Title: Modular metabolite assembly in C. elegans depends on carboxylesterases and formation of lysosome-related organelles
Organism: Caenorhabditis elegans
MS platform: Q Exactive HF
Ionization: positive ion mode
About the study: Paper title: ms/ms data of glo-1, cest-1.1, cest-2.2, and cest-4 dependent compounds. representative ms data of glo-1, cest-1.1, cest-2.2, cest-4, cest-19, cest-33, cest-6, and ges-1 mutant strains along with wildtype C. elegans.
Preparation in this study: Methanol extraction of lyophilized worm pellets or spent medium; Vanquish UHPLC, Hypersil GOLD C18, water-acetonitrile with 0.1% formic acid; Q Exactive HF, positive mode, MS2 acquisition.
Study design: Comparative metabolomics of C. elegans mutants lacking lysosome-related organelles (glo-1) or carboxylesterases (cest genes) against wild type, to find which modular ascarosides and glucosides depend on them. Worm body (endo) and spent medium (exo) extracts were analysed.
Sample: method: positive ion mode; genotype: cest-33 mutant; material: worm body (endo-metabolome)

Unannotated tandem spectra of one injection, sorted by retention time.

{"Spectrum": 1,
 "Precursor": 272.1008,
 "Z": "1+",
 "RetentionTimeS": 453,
 "mz": [72.0809, 83.0210, 84.0795, 84.9585, 100.0712, 128.1050, 174.9002, 192.9108, 212.0681, 220.9056, 229.0947, 240.1706, 248.9005, 272.1004],
 "h": [2.2, 28.4, 2.7, 2.4, 1.5, 1.3, 2.5, 2.9, 9.0, 1.8, 14.3, 1.5, 2.2, 100.0]}

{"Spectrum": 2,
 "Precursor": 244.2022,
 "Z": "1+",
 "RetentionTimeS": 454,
 "mz": [70.0653, 72.0809, 84.0432, 84.0795, 86.0952, 89.1054, 90.9740, 100.0712, 107.9620, 128.1051, 156.1020, 226.1914, 227.1754, 244.2019],
 "h": [4.4, 100.0, 6.0, 4.8, 71.8, 37.3, 5.7, 4.8, 12.6, 35.4, 8.5, 4.6, 7.2, 50.9]}

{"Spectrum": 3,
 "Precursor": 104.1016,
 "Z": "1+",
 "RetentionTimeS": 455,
 "mz": [58.0655, 59.0733, 60.0811, 97.0033, 104.1016],
 "h": [12.5, 0.6, 24.4, 0.5, 100.0]}

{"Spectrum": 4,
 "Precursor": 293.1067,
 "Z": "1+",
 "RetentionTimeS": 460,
 "mz": [72.0809, 84.0796, 86.0951, 100.0713, 193.0428, 222.0695, 231.0700, 232.0778, 235.0536, 252.0798, 261.0801, 262.0883, 263.0961, 293.1066],
 "h": [2.7, 2.0, 4.2, 2.4, 2.4, 27.4, 4.8, 2.4, 1.8, 2.0, 2.7, 29.8, 26.8, 100.0]}

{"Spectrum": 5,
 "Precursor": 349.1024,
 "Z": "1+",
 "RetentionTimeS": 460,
 "mz": [70.0653, 72.0809, 82.9442, 84.0795, 86.0951, 100.0713, 120.9634, 139.0729, 153.0522, 184.0733, 233.0185, 317.1605, 349.1017],
 "h": [2.9, 2.0, 1.2, 2.2, 2.5, 1.3, 3.1, 14.6, 10.7, 3.1, 100.0, 1.3, 1.7]}

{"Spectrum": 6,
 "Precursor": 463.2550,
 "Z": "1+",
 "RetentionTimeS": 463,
 "mz": [70.0653, 106.0604, 112.0716, 112.1079, 114.0880, 133.0751, 145.0760, 147.0916, 169.1335, 171.0916, 171.1491, 190.1338, 301.2022, 463.2548],
 "h": [21.4, 4.4, 9.8, 4.5, 8.6, 4.9, 12.9, 3.9, 3.6, 3.0, 19.2, 10.1, 100.0, 25.7]}

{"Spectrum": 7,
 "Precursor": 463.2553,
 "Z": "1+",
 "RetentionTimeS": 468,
 "mz": [70.0653, 106.0605, 112.0716, 112.1080, 114.0880, 133.0750, 145.0760, 147.0916, 169.1335, 171.0917, 171.1491, 190.1338, 301.2023, 463.2549],
 "h": [18.8, 4.9, 8.1, 4.2, 8.8, 3.9, 10.2, 2.6, 3.6, 2.1, 16.7, 9.0, 100.0, 24.9]}

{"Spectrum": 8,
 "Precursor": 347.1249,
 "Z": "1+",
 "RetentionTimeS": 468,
 "mz": [103.0337, 139.0842, 157.0760, 175.0865, 196.0944, 202.0974, 216.1131, 228.0766, 244.1080, 267.1313, 272.1028, 304.1291, 330.1083, 347.1247],
 "h": [4.3, 60.1, 4.2, 17.6, 12.2, 19.2, 17.5, 3.7, 3.9, 4.4, 4.4, 100.0, 7.8, 84.1]}

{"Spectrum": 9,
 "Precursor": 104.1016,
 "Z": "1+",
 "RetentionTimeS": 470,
 "mz": [58.0654, 60.0811, 97.0033, 104.1016],
 "h": [10.0, 24.3, 0.8, 100.0]}

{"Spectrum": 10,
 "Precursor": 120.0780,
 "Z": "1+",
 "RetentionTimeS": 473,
 "mz": [53.0389, 68.9395, 80.0495, 91.0515, 93.0664, 103.0489, 118.0616, 120.0781],
 "h": [1.5, 0.7, 0.6, 3.5, 10.5, 42.9, 1.5, 100.0]}

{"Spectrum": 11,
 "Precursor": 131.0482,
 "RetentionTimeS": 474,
 "mz": [53.0390, 68.9393, 71.9294, 72.0809, 72.9372, 89.9372, 90.9450, 95.0456, 103.0489, 107.9456, 114.0880, 125.9591, 131.0482],
 "h": [1.3, 2.0, 22.2, 1.5, 7.4, 29.8, 1.9, 1.1, 100.0, 19.8, 1.5, 9.8, 1.6]}

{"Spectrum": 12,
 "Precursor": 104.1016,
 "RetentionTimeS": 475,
 "mz": [53.0390, 54.0423, 58.0655, 59.0733, 60.0811, 96.0490, 104.1017],
 "h": [1.2, 0.9, 9.0, 0.6, 25.7, 0.9, 100.0]}

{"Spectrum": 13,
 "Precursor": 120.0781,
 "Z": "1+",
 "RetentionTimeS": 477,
 "mz": [50.9179, 53.0389, 75.9975, 91.0515, 92.0468, 93.0665, 103.0489, 118.0616, 120.0782],
 "h": [0.9, 1.0, 1.2, 2.8, 2.7, 11.1, 43.6, 1.5, 100.0]}

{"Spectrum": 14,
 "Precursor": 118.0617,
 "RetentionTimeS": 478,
 "mz": [53.0390, 58.0655, 59.0733, 62.0772, 72.0809, 76.9330, 91.0516, 95.0457, 100.1077, 118.0617],
 "h": [8.7, 87.7, 100.0, 3.4, 8.3, 8.2, 9.5, 6.3, 12.2, 35.4]}

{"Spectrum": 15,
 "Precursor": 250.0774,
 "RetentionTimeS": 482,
 "mz": [62.0603, 81.0693, 84.0796, 92.0468, 97.0241, 98.0921, 98.9798, 102.0861, 116.1036, 120.0418, 121.0622, 122.0655, 123.1141, 138.0914],
 "h": [4.8, 7.4, 5.8, 14.4, 5.0, 3.7, 9.3, 24.3, 24.0, 100.0, 69.3, 3.5, 14.7, 14.1]}

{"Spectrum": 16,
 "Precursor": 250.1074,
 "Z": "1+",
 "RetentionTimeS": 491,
 "mz": [55.0182, 58.0655, 87.0422, 91.0516, 100.0349, 107.0445, 115.0356, 119.0466, 136.0758, 172.0756, 190.0862, 200.0706, 218.0812, 250.1076],
 "h": [12.5, 3.2, 20.2, 4.6, 4.2, 2.5, 100.0, 11.9, 33.7, 3.3, 4.2, 8.4, 41.6, 4.3]}

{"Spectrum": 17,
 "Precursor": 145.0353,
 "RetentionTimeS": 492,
 "mz": [60.9868, 62.9293, 71.0493, 78.9970, 81.0329, 84.9585, 86.0951, 93.0332, 97.0033, 99.0397, 121.9634, 122.0166, 128.1051, 145.0354],
 "h": [2.9, 4.0, 2.9, 4.1, 2.9, 10.2, 12.4, 3.8, 4.4, 4.0, 12.5, 100.0, 7.4, 3.9]}

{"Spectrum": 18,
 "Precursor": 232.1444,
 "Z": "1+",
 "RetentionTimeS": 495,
 "mz": [69.0701, 86.0952, 147.0553, 215.1179, 232.1445],
 "h": [5.1, 100.0, 17.2, 4.8, 20.8]}

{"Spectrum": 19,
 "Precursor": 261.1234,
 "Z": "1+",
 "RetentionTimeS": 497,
 "mz": [70.0653, 84.9585, 98.0557, 107.0444, 113.0667, 119.0466, 136.0757, 147.0441, 154.0737, 155.0814, 158.0600, 233.1284, 237.9082, 261.1235],
 "h": [87.8, 8.9, 30.5, 40.4, 7.9, 6.0, 99.3, 5.1, 10.1, 17.0, 5.4, 9.0, 23.7, 100.0]}

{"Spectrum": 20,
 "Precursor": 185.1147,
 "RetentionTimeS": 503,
 "mz": [69.0700, 72.0445, 84.9584, 86.0951, 112.1079, 114.0880, 114.9529, 115.9606, 116.9684, 117.9762, 132.9659, 140.1070, 157.1335, 185.1147],
 "h": [7.3, 5.2, 15.2, 100.0, 28.4, 14.1, 14.2, 9.4, 17.2, 6.6, 5.6, 18.5, 18.6, 46.6]}

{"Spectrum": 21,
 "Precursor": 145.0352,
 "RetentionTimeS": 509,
 "mz": [62.9293, 71.0492, 75.0261, 78.9970, 84.9584, 85.0271, 86.0951, 93.0333, 97.0033, 99.0396, 121.9634, 122.0165, 128.1051, 145.0351],
 "h": [6.9, 3.1, 4.7, 3.3, 9.4, 4.2, 17.5, 5.4, 5.8, 6.8, 16.0, 100.0, 5.1, 4.4]}

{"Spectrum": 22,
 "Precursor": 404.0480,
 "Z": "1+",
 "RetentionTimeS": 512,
 "mz": [70.0653, 72.0809, 84.0795, 86.0952, 124.9357, 124.9980, 139.0842, 142.9481, 184.0733, 274.0653, 284.0058, 302.0999, 386.0374, 404.0481],
 "h": [1.4, 1.6, 1.2, 3.2, 56.8, 1.0, 3.0, 36.3, 3.4, 0.8, 1.1, 3.3, 13.2, 100.0]}

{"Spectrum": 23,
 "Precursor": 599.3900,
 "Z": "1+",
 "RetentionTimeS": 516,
 "mz": [81.0693, 84.0796, 102.0861, 123.1141, 128.1051, 145.0495, 159.0651, 184.1696, 202.1073, 216.1230, 298.2012, 385.2695, 416.2278, 599.3897],
 "h": [11.2, 19.6, 100.0, 15.2, 5.6, 3.6, 5.0, 4.2, 6.4, 15.0, 14.5, 18.5, 5.1, 46.5]}

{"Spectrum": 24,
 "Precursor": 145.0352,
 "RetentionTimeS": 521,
 "mz": [60.9868, 62.9293, 75.0262, 78.9970, 84.9585, 86.0951, 93.0332, 97.0034, 99.0396, 117.0665, 121.9634, 122.0165, 128.1051, 145.0352],
 "h": [3.1, 3.7, 6.1, 5.4, 8.3, 11.1, 7.6, 4.6, 5.6, 2.7, 18.0, 100.0, 4.9, 5.7]}

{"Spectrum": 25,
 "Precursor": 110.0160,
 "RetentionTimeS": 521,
 "mz": [67.0418, 67.0544, 68.0496, 68.0577, 77.9987, 80.0494, 82.0362, 82.0645, 82.0725, 87.0021, 92.0467, 96.0057, 100.0199, 104.9987],
 "h": [3.5, 5.7, 4.6, 9.6, 23.7, 2.7, 3.2, 14.9, 4.2, 100.0, 6.9, 9.2, 5.0, 3.8]}

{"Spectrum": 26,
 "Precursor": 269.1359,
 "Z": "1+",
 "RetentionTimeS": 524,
 "mz": [70.0653, 72.0809, 84.0795, 86.0951, 110.0672, 112.0828, 139.0728, 139.1229, 185.1072, 237.1235, 237.1597, 241.1571, 255.1338, 269.1358],
 "h": [22.2, 1.7, 2.4, 2.1, 3.5, 9.5, 1.8, 3.3, 2.4, 2.1, 1.3, 1.3, 3.4, 100.0]}

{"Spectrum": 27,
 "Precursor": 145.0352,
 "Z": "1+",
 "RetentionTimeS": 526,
 "mz": [62.9293, 72.0445, 75.0262, 78.9971, 84.9584, 86.0952, 93.0333, 97.0034, 99.0397, 104.0033, 121.9635, 122.0166, 128.1051, 145.0353],
 "h": [5.8, 3.3, 5.2, 4.6, 7.8, 14.6, 7.6, 8.1, 7.8, 3.6, 13.4, 100.0, 5.8, 4.8]}

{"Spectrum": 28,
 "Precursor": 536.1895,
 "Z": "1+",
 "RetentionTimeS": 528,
 "mz": [81.0329, 81.0693, 91.0516, 95.0820, 97.0241, 99.0760, 109.0244, 119.0465, 127.0371, 136.0757, 141.0910, 159.1015, 226.0861, 267.1225],
 "h": [4.2, 24.3, 15.7, 3.9, 14.0, 100.0, 10.0, 13.0, 10.0, 84.9, 5.9, 35.1, 17.6, 11.8]}

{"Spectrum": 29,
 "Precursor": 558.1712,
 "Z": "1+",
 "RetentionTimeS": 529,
 "mz": [98.0921, 99.0761, 120.9634, 181.0834, 182.1652, 184.0733, 223.0939, 289.1046, 307.1151, 325.1259, 387.0811, 405.0920, 460.1936, 558.1707],
 "h": [12.4, 3.9, 7.7, 18.0, 5.1, 7.4, 13.2, 4.9, 100.0, 3.7, 16.7, 84.6, 7.4, 63.5]}

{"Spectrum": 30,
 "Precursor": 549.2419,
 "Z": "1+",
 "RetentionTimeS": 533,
 "mz": [70.0653, 72.0809, 84.0796, 86.0952, 104.1017, 120.0418, 122.0686, 124.9981, 144.1020, 184.0733, 226.1051, 296.1470, 366.1607, 549.2418],
 "h": [8.5, 6.6, 7.0, 15.8, 3.6, 3.0, 3.3, 2.7, 4.4, 22.2, 3.6, 9.9, 4.0, 100.0]}
